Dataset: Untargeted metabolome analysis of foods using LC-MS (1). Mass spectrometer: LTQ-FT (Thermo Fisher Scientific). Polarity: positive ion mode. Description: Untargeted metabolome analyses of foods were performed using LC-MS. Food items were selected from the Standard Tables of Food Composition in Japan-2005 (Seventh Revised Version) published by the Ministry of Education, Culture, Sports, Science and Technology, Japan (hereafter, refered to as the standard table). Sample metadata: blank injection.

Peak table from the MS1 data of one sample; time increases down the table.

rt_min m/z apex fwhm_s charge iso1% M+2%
83.27 249.206 3.0e3 70 - - -
83.27 920.747 3.0e3 8 - - -
83.27 394.619 2.8e3 14 - - -
83.27 329.232 2.5e3 21 - - -
83.27 313.237 2.4e3 14 - - -
83.27 502.237 2.4e3 20 - - -
83.31 253.086 4.5e3 25 - - -
83.34 342.254 5.2e3 57 - - -
83.37 552.448 3.9e3 8 - - -
83.37 424.964 3.3e3 21 - - -
83.41 392.287 2.7e3 8 - - -
83.44 283.263 3.0e3 10 - - -
83.44 399.253 2.9e3 20 - - -
83.44 313.237 2.8e3 74 - - -
83.44 1104.858 2.4e3 38 - - -
83.47 552.457 4.6e3 14 - - -
83.47 394.614 3.8e3 29 - - -
83.51 789.196 4.8e3 44 - - -
83.51 552.441 4.2e3 14 - - -
83.51 424.959 3.0e3 16 - - -
83.51 460.372 2.6e3 23 - - -
83.58 789.178 4.7e3 12 - - -
83.58 249.206 3.3e3 16 - - -
83.58 502.212 2.7e3 25 - - -
83.58 920.713 2.4e3 22 - - -
83.61 373.240 4.7e3 18 1 23 -
83.61 552.447 4.4e3 14 - - -
83.61 394.608 3.5e3 44 - - -
83.61 424.966 3.5e3 30 - - -
83.61 1381.051 3.5e3 22 - - -
83.61 392.287 3.1e3 142 - - -
83.61 920.726 2.6e3 30 - - -
83.61 422.257 2.4e3 16 - - -
83.61 502.226 2.3e3 49 - - -
83.68 413.233 2.4e3 22 - - -
83.71 323.240 2.5e3 34 - - -
83.74 399.253 3.5e3 30 - - -
83.74 481.132 3.2e3 448 - - -
83.80 1381.011 3.2e3 11 - - -
83.80 460.360 2.7e3 9 - - -
